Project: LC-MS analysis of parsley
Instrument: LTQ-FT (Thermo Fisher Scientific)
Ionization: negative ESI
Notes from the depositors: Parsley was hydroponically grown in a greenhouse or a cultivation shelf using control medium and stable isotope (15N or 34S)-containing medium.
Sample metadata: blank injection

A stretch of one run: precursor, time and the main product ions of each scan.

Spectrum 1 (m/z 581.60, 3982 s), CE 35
169.03:148 185.32:192 281.00:262 331.14:234 381.18:224 451.11:189 493.09:420 501.60:155 521.41:173 534.66:143 535.98:260 537.15:999 539.28:253 545.07:149 556.98:166 559.96:230 561.93:197 563.71:410

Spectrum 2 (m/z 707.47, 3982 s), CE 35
257.70:83 277.15:464 279.35:999 445.70:110 561.89:85 577.20:127 597.83:84 604.21:67 607.98:83 622.73:112 639.08:74 647.34:58 663.18:55 675.05:73 676.83:78 688.77:91 689.72:184 698.50:159

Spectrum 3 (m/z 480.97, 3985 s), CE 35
197.09:125 227.85:122 244.78:134 253.34:140 281.06:999 283.19:229 317.34:135 331.09:838 391.14:257 435.14:715 441.18:153 444.16:255 445.35:488 453.16:258 462.16:473 463.30:356 464.20:148 472.54:193

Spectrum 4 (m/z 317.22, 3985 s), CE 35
248.93:18 255.13:12 256.56:13 271.14:15 273.10:34 299.22:999 300.24:11 301.38:22

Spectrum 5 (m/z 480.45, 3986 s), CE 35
219.02:258 231.27:82 274.06:116 281.21:440 331.13:267 345.15:75 354.98:99 372.19:115 401.41:95 417.26:199 423.99:158 434.08:289 441.94:79 444.17:173 461.11:333 462.20:999 463.97:109 472.01:257

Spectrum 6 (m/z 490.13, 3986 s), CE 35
201.02:23 203.00:25 243.21:25 283.23:31 301.35:11 400.49:34 410.52:20 443.21:59 444.41:49 452.34:29 454.18:999 455.04:19 470.48:12 471.61:39 474.40:16

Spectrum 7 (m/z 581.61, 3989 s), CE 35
169.23:197 259.51:330 331.16:506 335.33:171 345.26:264 377.20:197 381.16:547 425.08:204 435.94:256 496.65:240 535.67:777 539.17:269 541.21:177 545.24:750 548.29:158 562.28:999 564.18:337 571.57:416

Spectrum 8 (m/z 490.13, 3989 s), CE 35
288.92:17 301.31:11 358.26:10 384.47:13 393.60:18 399.46:26 417.36:16 422.10:18 427.16:15 431.20:16 432.39:11 443.38:17 444.15:84 452.09:26 454.20:999 471.51:72 472.27:124 473.63:20

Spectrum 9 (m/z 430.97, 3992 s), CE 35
168.92:356 280.99:925 283.12:128 334.33:133 340.43:146 369.69:240 371.18:216 373.32:172 383.21:191 384.04:170 385.24:442 386.22:724 394.41:202 411.15:269 412.24:214 413.05:999 414.13:202 415.16:197

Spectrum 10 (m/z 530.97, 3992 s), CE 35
219.02:314 226.99:142 281.12:535 331.00:999 341.43:223 362.36:178 369.15:171 372.04:135 381.08:387 451.35:214 467.38:129 484.75:582 485.99:483 487.40:505 494.42:639 497.18:164 512.35:202 530.95:185

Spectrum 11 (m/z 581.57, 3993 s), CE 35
218.85:193 237.01:239 281.01:610 331.19:330 333.94:320 359.02:291 380.75:282 431.17:283 501.59:347 513.60:490 523.04:229 535.04:338 535.97:183 546.18:320 554.43:204 561.08:375 563.30:999 565.70:276

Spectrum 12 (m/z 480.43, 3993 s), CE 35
169.01:232 219.03:177 280.97:999 331.08:226 338.42:100 371.29:176 393.19:175 418.60:120 434.21:378 444.31:346 444.99:112 451.26:113 452.22:96 460.19:120 460.93:192 462.23:460 463.10:88 478.24:85

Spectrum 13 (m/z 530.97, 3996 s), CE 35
269.00:234 280.99:877 313.34:210 331.11:999 381.05:437 434.25:221 435.21:210 449.16:211 458.99:218 472.67:245 484.49:429 485.30:282 486.26:538 494.09:200 495.00:460 500.60:378 512.46:250 513.48:364

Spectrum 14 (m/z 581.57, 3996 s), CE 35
221.31:74 281.02:81 319.00:181 331.15:158 381.12:409 431.28:147 496.13:106 500.95:139 523.21:177 533.45:121 535.06:193 536.40:83 537.16:175 538.06:188 539.27:84 541.11:125 545.63:205 563.21:999

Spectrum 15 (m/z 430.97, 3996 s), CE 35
169.04:834 223.40:207 281.08:745 341.23:261 345.12:185 359.12:191 370.39:305 371.15:999 381.49:319 384.34:397 385.04:437 386.23:464 387.26:433 393.34:210 395.27:295 397.26:215 412.31:696 413.23:645

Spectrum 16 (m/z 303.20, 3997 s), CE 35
257.24:32 285.31:999 287.27:33

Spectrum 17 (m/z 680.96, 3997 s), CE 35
380.98:581 385.25:573 431.46:343 521.38:329 536.70:999 567.51:526 577.77:369 607.51:525 620.60:372 621.34:454 634.19:339 635.47:428 637.63:552 640.86:597 644.44:354 648.03:382 663.08:402 664.55:485

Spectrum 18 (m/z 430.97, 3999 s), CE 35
168.98:199 185.06:143 281.04:430 341.21:157 345.32:266 358.82:323 369.17:294 371.40:417 383.79:210 384.98:999 386.47:737 387.46:619 392.01:254 395.00:216 399.10:299 413.20:894 414.26:218 415.36:147

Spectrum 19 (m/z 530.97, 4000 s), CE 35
280.98:739 331.12:999 381.20:569 402.23:208 431.32:197 434.41:482 435.17:258 446.54:218 471.39:278 472.63:264 479.52:360 485.06:342 487.37:265 499.39:228 500.83:200 507.47:253 512.09:237 513.40:445

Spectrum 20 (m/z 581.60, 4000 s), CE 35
199.92:247 280.96:363 292.66:332 319.12:249 370.88:380 381.20:510 475.41:722 501.36:246 519.46:669 521.42:374 526.79:254 535.14:541 536.21:231 545.36:245 546.18:329 561.07:584 563.16:999 563.82:373

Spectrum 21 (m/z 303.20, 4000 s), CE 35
257.17:18 259.19:12 282.95:12 285.26:999 287.22:32

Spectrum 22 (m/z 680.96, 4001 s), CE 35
258.98:271 281.27:242 367.22:848 481.05:711 485.05:426 550.23:335 552.30:301 565.31:227 576.93:361 593.04:520 597.04:197 600.42:944 612.83:187 634.70:999 640.91:259 645.75:440 647.56:969 680.80:480

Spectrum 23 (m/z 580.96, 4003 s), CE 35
197.93:203 250.82:246 269.24:238 367.61:221 381.17:550 396.24:337 412.17:485 435.47:164 483.06:192 484.13:861 500.37:274 523.27:274 534.19:856 535.26:999 545.02:249 551.61:770 561.09:544 563.05:676

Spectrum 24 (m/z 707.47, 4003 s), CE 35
271.30:86 277.32:999 279.34:945 352.07:277 405.00:102 429.50:75 445.40:205 475.41:89 575.51:106 625.05:84 640.75:125 643.41:119 660.96:89 663.94:92 665.41:81 687.03:202 688.86:162 689.77:97

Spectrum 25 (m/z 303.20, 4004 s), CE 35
241.17:11 257.10:23 259.07:27 285.16:999 287.21:31

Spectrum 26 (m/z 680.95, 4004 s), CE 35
237.09:415 268.91:231 281.15:302 336.22:197 393.23:442 415.16:652 458.28:427 481.13:508 596.53:947 613.04:229 616.16:231 618.91:307 622.06:178 638.80:313 642.17:999 644.54:301 663.04:324 666.07:475

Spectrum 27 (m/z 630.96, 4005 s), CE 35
219.17:224 380.87:711 413.15:223 478.00:339 479.42:396 488.44:232 541.17:404 563.23:432 571.67:500 584.46:618 586.21:338 588.42:223 595.56:207 602.41:492 612.37:803 613.14:999 613.85:348 624.46:261

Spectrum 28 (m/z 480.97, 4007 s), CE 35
169.09:194 171.11:252 195.05:217 219.06:446 245.14:214 281.06:996 331.01:999 337.19:195 418.02:301 419.38:262 421.50:168 423.75:165 435.31:219 436.97:611 445.46:248 460.83:420 462.53:285 463.48:521

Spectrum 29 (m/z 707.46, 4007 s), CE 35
277.33:880 279.33:999 412.97:104 449.32:79 479.19:79 562.15:98 578.81:70 581.51:97 606.87:100 622.98:246 638.98:536 643.23:81 660.88:596 669.55:200 673.58:75 686.62:74 687.38:78 689.52:101

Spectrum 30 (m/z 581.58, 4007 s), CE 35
198.91:227 280.99:863 319.03:302 331.17:248 358.96:221 431.65:441 447.24:275 476.30:262 501.37:420 512.91:305 513.91:187 519.71:205 521.34:536 535.29:999 537.66:275 539.19:199 546.53:469 563.40:895

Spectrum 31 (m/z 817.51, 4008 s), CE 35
270.25:52 277.49:45 279.10:55 312.23:63 537.32:999 561.33:434 562.26:57 579.17:58 638.29:67 643.99:45 671.42:52 684.18:37 687.12:60 699.52:97 740.90:45 771.32:171 789.73:49 799.23:57

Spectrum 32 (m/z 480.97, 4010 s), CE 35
169.05:415 245.11:353 280.94:999 331.17:791 419.91:181 421.25:255 432.28:134 434.32:366 435.37:555 437.18:204 441.37:227 443.08:226 453.69:285 461.08:336 462.58:242 463.34:344 464.69:214 480.73:137

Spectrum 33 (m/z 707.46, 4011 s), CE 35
241.14:142 277.27:999 279.29:975 405.18:73 445.35:251 447.02:160 535.18:55 570.97:70 606.68:87 621.61:83 625.43:76 643.29:173 644.32:92 663.69:163 668.30:73 684.58:60 687.04:495 689.32:142

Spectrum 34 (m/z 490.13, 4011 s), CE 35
235.28:13 259.25:19 293.09:28 343.11:58 395.49:16 413.44:19 430.50:33 433.15:17 445.47:556 446.33:413 447.41:15 448.31:25 454.18:531 454.79:34 456.29:999 473.35:73 474.47:39 476.11:22

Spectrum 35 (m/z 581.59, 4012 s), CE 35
218.96:208 268.79:207 281.11:187 331.02:332 435.57:201 476.03:263 486.38:241 487.43:314 501.59:172 513.72:180 518.99:261 523.16:216 535.23:627 536.52:384 543.05:220 551.40:338 558.65:833 562.97:999

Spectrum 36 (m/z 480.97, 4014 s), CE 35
169.20:246 243.02:413 244.16:174 245.31:410 253.09:371 263.24:174 281.12:990 331.08:999 393.21:157 396.92:196 401.36:176 419.30:258 421.28:303 437.45:728 452.64:295 461.19:243 462.66:779 463.50:328

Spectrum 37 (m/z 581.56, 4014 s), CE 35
331.13:722 341.77:203 381.03:300 455.06:396 481.19:219 489.49:195 501.38:802 519.52:482 522.93:343 534.99:429 537.24:999 538.22:379 539.05:559 540.96:456 545.35:487 563.24:325 564.16:420 581.45:368

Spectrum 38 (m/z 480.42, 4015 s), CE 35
169.03:432 219.06:195 280.92:999 293.07:85 323.17:190 331.11:435 332.23:91 336.97:97 374.87:107 392.01:98 412.04:101 434.02:231 435.30:121 436.63:368 437.26:146 444.16:517 462.40:393 463.34:259

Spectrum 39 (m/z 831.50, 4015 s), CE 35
241.13:629 259.16:327 269.20:219 277.42:215 285.18:239 297.24:220 391.51:898 451.33:210 500.61:450 553.32:999 675.80:230 742.03:246 767.21:393 785.21:655 792.55:336 799.24:611 810.76:350 816.55:203

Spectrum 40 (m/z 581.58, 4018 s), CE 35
280.92:685 330.91:537 375.37:174 381.29:182 465.31:243 473.59:302 481.08:219 484.99:211 519.32:287 521.23:680 523.12:376 535.23:644 537.12:191 537.99:361 541.13:866 551.14:210 561.14:220 563.35:999

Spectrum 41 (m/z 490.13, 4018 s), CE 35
159.07:22 248.16:12 282.97:20 327.37:12 387.53:14 421.55:10 424.24:24 427.45:24 430.42:15 444.21:53 446.29:26 454.23:999 471.44:62 473.55:12

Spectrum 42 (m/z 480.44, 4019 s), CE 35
195.46:201 219.99:280 281.04:725 311.36:186 331.13:758 345.19:380 353.57:324 385.47:268 390.65:163 392.26:278 408.11:202 415.17:204 434.27:748 436.22:434 444.23:454 448.07:178 462.11:999 463.10:636

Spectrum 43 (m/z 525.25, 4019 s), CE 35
309.27:287 343.13:181 354.60:893 365.36:205 367.16:145 389.22:158 429.36:196 451.61:252 457.54:160 463.68:219 467.30:393 478.99:815 480.78:151 495.21:137 505.13:316 506.38:195 507.18:999 514.65:215

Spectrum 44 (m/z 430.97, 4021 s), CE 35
161.85:338 169.05:794 211.29:244 255.07:266 281.15:999 289.21:237 315.37:270 351.33:265 355.37:294 364.92:325 371.12:749 373.28:255 384.93:501 387.20:521 403.09:374 411.01:380 412.29:252 413.25:544

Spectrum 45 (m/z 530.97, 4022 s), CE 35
168.79:383 241.05:220 255.58:319 281.06:486 319.00:289 331.22:660 341.08:255 381.14:251 401.45:272 434.25:694 469.39:440 471.29:482 485.11:752 486.30:429 491.26:523 494.49:831 512.52:486 513.43:999

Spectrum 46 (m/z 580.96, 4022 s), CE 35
281.04:365 315.31:505 319.83:451 330.98:541 391.37:312 437.63:265 455.49:303 508.14:412 523.28:432 534.82:999 536.43:260 537.58:399 544.03:509 545.05:516 553.64:577 558.79:272 561.09:278 562.97:651

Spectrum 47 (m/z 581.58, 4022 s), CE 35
319.18:306 331.14:679 359.17:400 419.37:277 467.51:479 469.08:626 482.32:280 485.29:359 486.48:366 489.22:348 497.29:424 523.11:639 535.09:891 537.06:288 538.53:513 545.36:306 549.56:533 563.14:999

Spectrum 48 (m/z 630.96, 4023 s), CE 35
231.38:397 281.11:450 429.48:985 431.07:999 456.32:334 467.08:398 513.95:369 552.16:402 562.80:382 566.86:380 585.80:549 592.60:467 593.71:467 595.58:355 600.23:433 611.16:467 612.41:702 613.33:399

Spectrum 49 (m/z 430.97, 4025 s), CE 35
122.85:191 169.04:983 223.22:179 281.12:989 285.43:192 287.67:163 340.15:193 367.49:175 374.00:208 384.40:283 385.21:413 386.45:514 387.42:517 394.16:518 401.94:198 409.43:198 412.29:965 413.22:999

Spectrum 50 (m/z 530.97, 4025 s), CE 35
167.22:149 226.15:170 281.16:999 283.94:255 331.06:289 381.07:430 397.62:195 417.49:137 434.26:458 438.98:142 440.35:411 472.15:218 479.45:224 486.75:760 494.38:508 510.86:324 512.43:646 513.33:298

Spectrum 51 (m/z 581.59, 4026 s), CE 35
260.96:147 269.21:375 317.04:395 318.98:285 331.18:170 347.42:147 381.16:834 382.19:171 429.34:165 466.45:238 475.48:135 489.13:181 512.92:573 521.18:293 535.26:192 555.78:111 561.24:161 563.50:999

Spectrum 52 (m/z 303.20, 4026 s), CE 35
156.96:13 243.16:11 259.22:13 283.13:17 285.30:999 287.28:21

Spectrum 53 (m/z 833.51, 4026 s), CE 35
255.64:195 279.38:242 296.97:72 391.15:570 391.78:62 553.40:999 555.52:42 571.35:119 577.22:94 595.11:63 599.46:84 722.44:105 728.61:89 733.13:134 787.24:116 797.50:277 799.44:105 815.55:232

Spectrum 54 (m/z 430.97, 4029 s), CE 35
168.92:828 178.12:270 181.04:283 230.83:253 281.17:634 370.72:728 371.46:288 373.14:277 384.19:682 385.35:999 386.46:730 387.36:611 394.11:638 403.37:276 410.09:295 412.38:501 413.15:495 431.07:325

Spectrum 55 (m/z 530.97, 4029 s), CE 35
255.79:303 281.05:696 331.01:275 381.22:530 427.21:519 434.35:877 440.33:485 441.46:305 444.26:274 471.22:679 484.35:999 485.25:652 486.57:953 496.62:257 502.91:278 511.13:444 512.28:929 513.49:671

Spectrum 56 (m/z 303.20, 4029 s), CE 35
240.19:14 243.19:11 259.00:25 273.51:14 285.29:999 287.33:26 288.05:11

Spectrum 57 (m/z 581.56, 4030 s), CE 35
281.11:472 318.92:416 330.88:487 381.02:394 433.01:297 483.47:435 484.73:761 491.99:570 505.17:290 512.78:489 513.96:497 535.05:616 544.01:660 545.54:391 561.35:999 562.04:438 563.10:865 563.71:598

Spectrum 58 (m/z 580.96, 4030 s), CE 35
330.87:267 381.18:999 478.37:213 485.15:334 507.51:260 512.91:282 516.89:174 519.61:288 527.57:194 534.56:210 535.20:235 535.83:237 537.21:284 542.16:295 551.22:174 561.21:232 562.20:679 562.91:630

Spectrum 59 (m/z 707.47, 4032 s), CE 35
277.24:420 279.40:999 399.17:40 445.49:61 447.55:74 553.41:35 569.51:143 596.98:130 623.10:99 644.74:66 661.00:276 661.64:64 663.29:44 671.49:62 682.77:37 687.36:57 688.97:257 697.73:32

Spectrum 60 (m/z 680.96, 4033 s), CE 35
280.96:594 319.04:324 381.02:632 391.40:539 430.99:846 445.06:335 457.43:606 481.21:999 573.41:399 592.03:308 596.63:625 601.30:512 622.31:273 634.52:869 640.96:804 659.76:352 662.16:644 670.74:287
